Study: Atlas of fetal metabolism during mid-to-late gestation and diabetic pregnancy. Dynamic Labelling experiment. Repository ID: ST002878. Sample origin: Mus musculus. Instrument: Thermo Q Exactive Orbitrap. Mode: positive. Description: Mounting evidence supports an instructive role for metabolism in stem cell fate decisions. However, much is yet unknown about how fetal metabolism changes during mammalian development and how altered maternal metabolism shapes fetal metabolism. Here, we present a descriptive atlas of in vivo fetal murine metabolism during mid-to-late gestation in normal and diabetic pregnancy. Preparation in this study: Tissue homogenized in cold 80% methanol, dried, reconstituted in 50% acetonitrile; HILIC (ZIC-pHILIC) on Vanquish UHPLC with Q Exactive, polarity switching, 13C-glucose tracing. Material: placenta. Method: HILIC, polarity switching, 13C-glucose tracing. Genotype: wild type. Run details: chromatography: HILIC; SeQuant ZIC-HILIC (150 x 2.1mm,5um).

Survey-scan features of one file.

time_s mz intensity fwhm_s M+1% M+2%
1055 133.097 2.5e3 20 - -
1055 115.087 2.4e3 23 - -
1055 151.075 2.2e3 37 - -
1058 112.076 6.9e3 100 - -
1058 445.118 3.2e3 143 - -
1058 354.908 3.0e3 76 - -
1058 149.117 2.9e3 33 - -
1058 172.169 2.6e3 20 - -
1058 110.096 2.5e3 56 - -
1058 137.065 2.3e3 30 - -
1062 126.055 4.0e3 80 - -
1062 140.107 2.8e3 152 - -
1062 203.052 2.6e3 56 - -
1062 298.958 2.6e3 43 - -
1062 170.081 2.4e3 30 - -
1062 392.286 2.3e3 43 - -
1065 454.868 5.7e3 497 - -
1065 439.839 3.8e3 247 - -
1065 131.081 3.7e3 110 - -
1065 313.982 3.3e3 132 - -
1065 145.097 3.2e3 125 - -
1065 291.169 2.9e3 40 - -
1065 199.143 2.9e3 17 - -
1065 432.887 2.4e3 30 - -
1068 113.115 5.3e4 39 - -
1068 418.891 3.3e3 187 - -
1068 231.133 2.7e3 49 - -
1068 88.022 2.3e3 33 - -
1071 188.091 2.3e3 23 - -
1075 98.071 2.9e3 90 - -
1075 774.773 2.9e3 70 - -
1075 259.964 2.5e3 43 - -
1075 317.933 2.2e3 43 - -
1078 119.039 7.1e4 66 - -
1078 152.070 3.6e3 167 - -
1078 171.102 2.7e3 16 - -
1078 193.002 2.6e3 40 - -
1078 110.105 2.6e3 59 - -
1078 160.966 2.5e3 36 - -
1078 213.111 2.4e3 33 - -
1081 177.127 3.6e3 115 - -
1081 195.138 2.9e3 63 - -
1081 206.066 2.9e3 119 - -
1081 299.956 2.5e3 20 - -
1085 120.056 2.8e3 30 - -
1085 223.168 2.7e3 56 - -
1088 183.138 3.1e3 175 - -
1088 110.096 3.0e3 23 - -
1091 102.013 6.0e4 36 - -
1091 687.923 3.2e3 46 - -
1091 227.200 2.7e3 72 - -
1095 297.959 2.2e4 436 - -
1095 375.936 1.6e4 457 - -
1095 299.257 2.8e3 33 - -
1095 498.846 2.8e3 66 - -
1095 285.179 2.6e3 33 - -
1095 216.094 2.5e3 43 - -
1095 315.928 2.4e3 30 - -
1098 212.061 4.2e3 46 - -
1098 165.091 3.0e3 119 - -
1098 379.899 3.0e3 33 - -
1098 150.091 2.7e3 33 - -
1098 173.016 2.7e3 30 - -
1098 406.220 2.4e3 69 - -
1101 193.094 6.5e4 493 - -
1101 335.943 5.6e3 279 - -
1101 290.917 3.9e3 109 - -
1104 452.879 1.7e4 493 - -
1104 112.076 8.6e3 69 - -
1104 468.852 3.0e3 33 - -
1104 394.875 2.7e3 43 - -
1108 280.982 7.2e3 419 - -
1108 151.086 3.0e3 49 - -
1108 129.127 2.5e3 26 - -
1111 786.780 3.9e3 29 - -
1111 410.016 3.6e3 40 - -
1114 159.076 3.4e3 59 - -
1114 149.117 2.6e3 46 - -
1117 212.128 6.1e3 39 - -
1117 332.184 3.1e3 73 - -
1117 83.086 2.9e3 46 - -
1121 209.068 1.5e4 437 - -
1121 203.183 4.6e3 670 - -
1121 368.893 3.7e3 56 - -
1121 144.036 2.8e3 29 - -
1121 102.128 2.7e3 16 - -
1121 223.095 2.6e3 43 - -
1124 264.158 3.4e3 86 - -
1124 133.086 3.1e3 287 - -
1124 168.101 2.7e3 43 - -
1124 121.966 2.6e3 29 - -
1124 133.097 2.4e3 43 - -
1127 171.101 4.2e3 194 - -
1127 356.890 4.0e3 215 - -
1127 212.071 3.3e3 183 - -
1131 431.889 4.4e3 72 - -
1131 234.064 3.8e3 46 - -
1131 418.891 3.6e3 33 - -
1131 567.978 3.4e3 29 - -
1131 534.839 3.2e3 53 - -
